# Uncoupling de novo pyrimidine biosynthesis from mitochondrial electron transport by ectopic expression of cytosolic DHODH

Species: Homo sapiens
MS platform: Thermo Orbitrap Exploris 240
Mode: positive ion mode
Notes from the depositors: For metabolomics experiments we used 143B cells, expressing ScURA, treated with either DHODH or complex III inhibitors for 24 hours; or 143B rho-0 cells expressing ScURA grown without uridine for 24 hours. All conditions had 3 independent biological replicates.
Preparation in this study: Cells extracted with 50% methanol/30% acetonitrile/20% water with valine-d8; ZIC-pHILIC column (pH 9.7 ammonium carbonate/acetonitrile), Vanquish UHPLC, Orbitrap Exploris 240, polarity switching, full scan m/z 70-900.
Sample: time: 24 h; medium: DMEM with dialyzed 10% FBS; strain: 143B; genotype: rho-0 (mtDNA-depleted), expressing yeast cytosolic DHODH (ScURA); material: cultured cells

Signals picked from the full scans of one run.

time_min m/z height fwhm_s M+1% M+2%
6.48 166.053 2.3e6 9 5 4
6.49 179.041 2.7e6 13 - -
6.54 122.081 2.0e7 5 - -
6.54 713.067 9.0e6 19 7 80
6.54 711.070 7.6e6 18 8 -
6.54 717.061 4.1e6 19 5 44
6.54 338.050 4.1e6 17 - -
6.54 709.073 3.8e6 17 7 -
6.54 177.043 3.2e6 8 - -
6.54 340.047 3.2e6 17 - -
6.54 179.041 3.1e6 5 - -
6.54 285.047 2.1e6 15 - -
6.54 336.053 2.0e6 18 - -
6.54 287.044 1.4e6 16 - -
6.54 342.044 1.3e6 17 - -
6.54 116.071 1.2e6 10 - -
6.56 283.050 1.3e6 17 - -
6.59 247.058 4.8e6 7 7 2
6.60 104.071 3.8e6 7 - -
6.65 104.071 4.1e6 3 - -
6.65 185.056 2.4e6 8 8 -
6.65 217.118 2.3e6 9 10 2
6.65 333.169 1.5e6 14 10 -
6.71 194.102 9.5e6 8 - -
6.71 205.068 1.6e6 12 6 -
6.73 204.123 3.3e6 9 9 -
6.73 171.113 2.1e6 18 - -
6.74 203.139 8.7e6 6 - -
6.74 102.128 1.7e6 14 8 -
6.81 349.118 1.5e6 28 13 -
6.84 194.102 1.1e7 7 8 1
6.84 204.142 3.8e6 5 - -
6.84 171.113 2.8e6 12 - -
6.85 100.076 2.8e6 25 - -
6.88 332.095 1.6e6 11 13 -
6.90 203.139 5.7e7 8 10 1
6.90 100.076 2.7e6 5 - -
6.90 310.113 2.1e6 10 12 2
6.91 122.081 7.0e6 7 - -
6.91 104.071 4.1e6 29 - -
6.95 120.066 2.7e6 4 - -
6.95 276.196 1.4e6 58 19 -
6.96 190.107 2.2e6 21 9 -
7.02 171.113 2.3e6 6 12 -
7.04 194.085 2.6e6 12 - -
7.04 234.077 2.1e6 30 - -
7.05 100.076 2.7e6 7 - -
7.09 120.066 7.0e7 7 4 1
7.09 74.060 7.4e6 9 3 -
7.09 194.085 2.7e6 12 - -
7.10 102.055 8.5e6 9 3 -
7.10 171.113 2.2e6 19 - -
7.13 120.066 7.2e7 8 4 1
7.13 122.081 2.5e6 12 - -
7.13 104.107 1.4e6 7 - -
7.15 147.076 2.5e6 7 - -
7.16 258.117 3.5e6 11 7 -
7.18 126.022 2.8e6 10 - -
7.18 104.071 2.5e6 4 - -
7.18 247.140 2.3e6 10 11 -
7.21 100.076 2.8e6 11 - -
7.22 194.102 3.0e6 14 - -
7.22 132.077 1.8e6 3 - -
7.24 258.110 6.9e8 14 9 1
7.24 104.107 2.5e6 11 - -
7.24 259.108 2.2e6 7 - -
7.24 336.088 1.8e6 13 8 -
7.24 184.073 1.7e6 14 - -
7.26 515.213 4.4e7 9 18 4
7.26 64.528 2.3e6 10 - -
7.27 258.119 4.5e6 14 7 -
7.27 469.198 2.1e6 20 - -
7.29 132.077 1.9e7 4 - -
7.29 537.195 9.7e6 9 19 6
7.29 258.103 6.4e6 11 27 -
7.29 100.076 2.8e6 6 - -
7.29 258.098 1.8e6 15 - -
7.30 90.055 1.6e7 4 - -
7.30 194.085 1.8e6 4 - -
7.32 280.092 1.3e7 24 10 -
7.33 296.066 1.5e6 21 - -
7.35 104.071 2.9e6 20 - -
7.35 180.087 2.1e6 10 - -
7.36 132.077 5.8e7 7 0 -
7.36 133.080 2.5e6 8 11 -
7.38 129.066 1.7e7 4 - -
7.39 212.095 2.0e7 19 - -
7.39 180.087 2.6e6 7 - -
7.41 147.076 8.8e6 4 - -
7.41 106.086 3.0e6 10 5 -
7.41 100.076 2.8e6 20 - -
7.41 122.081 1.5e6 7 - -
7.43 132.077 3.8e7 6 - -
7.43 340.154 1.2e6 7 15 6
7.44 129.066 2.8e7 7 5 1
7.44 90.055 2.1e7 4 - -
7.44 106.086 3.1e6 5 5 -
7.46 132.102 4.7e7 4 - -
7.46 666.133 2.9e6 11 22 7
7.46 169.058 2.3e6 4 - -
